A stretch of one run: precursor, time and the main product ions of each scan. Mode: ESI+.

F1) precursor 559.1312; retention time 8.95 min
• 559.1313 100
• 357.0695 8
• 355.0700 4
• 301.0592 5
• 299.0612 5
• 287.0115 4
• 285.0104 5
• 226.0458 4
• 225.0612 7
• 223.0641 8

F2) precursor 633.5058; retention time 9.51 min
• 633.5067 100
• 412.3555 8
• 411.3463 17
• 357.0676 32
• 355.0715 9
• 299.0616 12
• 287.0078 9
• 227.0417 8
• 225.0619 8
• 223.0660 15

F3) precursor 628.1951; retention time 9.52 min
• 371.1024 27
• 359.0297 21
• 357.0703 15
• 356.0704 35
• 355.0706 100
• 299.0624 35
• 285.0096 32
• 281.0508 15
• 225.0447 25
• 223.0638 57

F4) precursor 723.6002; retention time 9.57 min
• 723.6012 100
• 723.4771 1

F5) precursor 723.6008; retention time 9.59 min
• 723.5995 100
• 197.0746 1
• 184.0721 1

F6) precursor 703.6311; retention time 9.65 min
• 703.6325 100
• 682.5994 3
• 666.5998 6
• 665.5960 5
• 603.5349 6
• 402.3549 6
• 401.3539 13
• 385.3300 10
• 384.3277 16
• 184.0744 11

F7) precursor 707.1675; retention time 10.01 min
• 707.1671 100
• 373.0997 3
• 361.0275 5
• 357.0692 9
• 356.0700 7
• 355.0695 10
• 301.0596 4
• 299.0619 5
• 287.0092 3
• 223.0643 5

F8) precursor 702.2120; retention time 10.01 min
• 429.0863 30
• 371.1007 28
• 359.0283 55
• 356.0721 34
• 355.0718 100
• 341.0190 20
• 299.0609 59
• 285.0110 33
• 281.0501 23
• 223.0640 49

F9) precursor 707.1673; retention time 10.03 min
• 707.1699 100
• 431.0909 4
• 361.0259 6
• 357.0683 12
• 356.0701 8
• 355.0693 10
• 301.0605 7
• 285.0085 5
• 225.0550 6
• 223.0687 5

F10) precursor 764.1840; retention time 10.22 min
• 764.1906 26
• 762.5881 5
• 760.5897 2
• 583.3903 2
• 525.3519 3
• 185.0786 5
• 184.0737 100
• 86.0980 2

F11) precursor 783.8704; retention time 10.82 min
• 783.8741 67
• 525.3568 3
• 496.3321 5
• 184.0738 100
• 124.9991 4

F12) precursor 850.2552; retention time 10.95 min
• 429.0870 21
• 371.1017 35
• 359.0319 35
• 357.0679 22
• 356.0693 35
• 355.0707 100
• 299.0618 34
• 285.0105 19
• 281.0492 14
• 223.0636 31

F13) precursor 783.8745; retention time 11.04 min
• 783.8716 100
• 563.3786 2
• 525.3492 3
• 496.3285 2
• 467.8171 2
• 438.2885 3
• 409.2716 3
• 380.7482 2
• 380.2458 2
• 184.0732 23

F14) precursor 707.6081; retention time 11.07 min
• 707.6057 100
• 705.5883 1
• 705.5236 1

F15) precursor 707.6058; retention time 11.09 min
• 707.6049 100
• 705.5892 9

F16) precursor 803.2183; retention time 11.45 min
• 803.2177 100
• 801.5825 4
• 554.3785 5
• 409.2741 3
• 380.2505 4
• 184.0689 5

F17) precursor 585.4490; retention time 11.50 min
• 585.4490 100
• 529.3890 5
• 184.4436 3

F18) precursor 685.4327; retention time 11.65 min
• 685.5855 5
• 685.4341 100
• 685.3713 8

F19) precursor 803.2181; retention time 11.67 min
• 803.2191 100
• 577.4482 2
• 554.8668 2
• 496.3325 2
• 467.3077 3
• 438.2834 2
• 409.2662 2
• 380.7486 2
• 380.2502 1
• 186.1274 2

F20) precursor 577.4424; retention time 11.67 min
• 577.4432 100
• 575.4164 9
• 433.3330 13
• 412.3466 9
• 411.3488 18
• 405.2966 9
• 383.3193 14
• 356.2852 6
• 355.2875 10
• 127.1112 7

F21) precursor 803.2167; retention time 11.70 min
• 803.2184 100
• 795.5442 2
• 583.3935 2
• 578.4579 2
• 577.4461 5
• 525.3515 2
• 467.3030 3
• 438.2885 2
• 409.2637 3
• 157.1023 2

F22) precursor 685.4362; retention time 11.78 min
• 685.4357 100

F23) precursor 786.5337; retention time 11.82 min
• 664.4637 4
• 551.3278 9
• 495.2664 4
• 184.0738 14
• 127.0835 4
• 125.0838 22
• 124.0874 100
• 123.0902 4

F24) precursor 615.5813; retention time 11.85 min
• 615.5814 100
• 173.9859 1

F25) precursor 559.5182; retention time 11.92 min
• 559.5168 100
• 557.4090 3

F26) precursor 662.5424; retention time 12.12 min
• 662.5396 100
• 468.4228 7
• 462.3648 9
• 461.3615 23
• 440.3837 14
• 439.3774 44
• 411.3473 9
• 383.3148 8
• 311.2939 6
• 183.1763 16

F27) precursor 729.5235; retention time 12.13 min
• 687.4460 13
• 686.4382 42
• 685.4362 59
• 663.5520 5
• 662.5412 45
• 661.5382 100
• 462.3607 5
• 461.3587 10
• 439.3854 17
• 183.1745 6

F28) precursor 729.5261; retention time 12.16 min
• 687.4416 6
• 686.4421 25
• 685.4338 54
• 663.5514 9
• 662.5394 48
• 661.5396 100
• 462.3662 4
• 461.3564 10
• 439.3796 8
• 405.3001 4

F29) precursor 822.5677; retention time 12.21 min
• 822.5645 100
• 688.5453 3
• 687.5512 6
• 612.4100 4
• 554.8690 3
• 525.3505 4

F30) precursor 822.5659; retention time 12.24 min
• 822.5676 100
• 688.5555 4
• 687.5582 9
• 525.3581 2

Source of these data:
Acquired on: maXis
Method: C18 UHPLC, positive mode, maXis Impact
Run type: blank
Study: GFOP - Food - plate26 fruit/veg mixed
Keywords: GFOP, food, fruit, mixed foods
Repository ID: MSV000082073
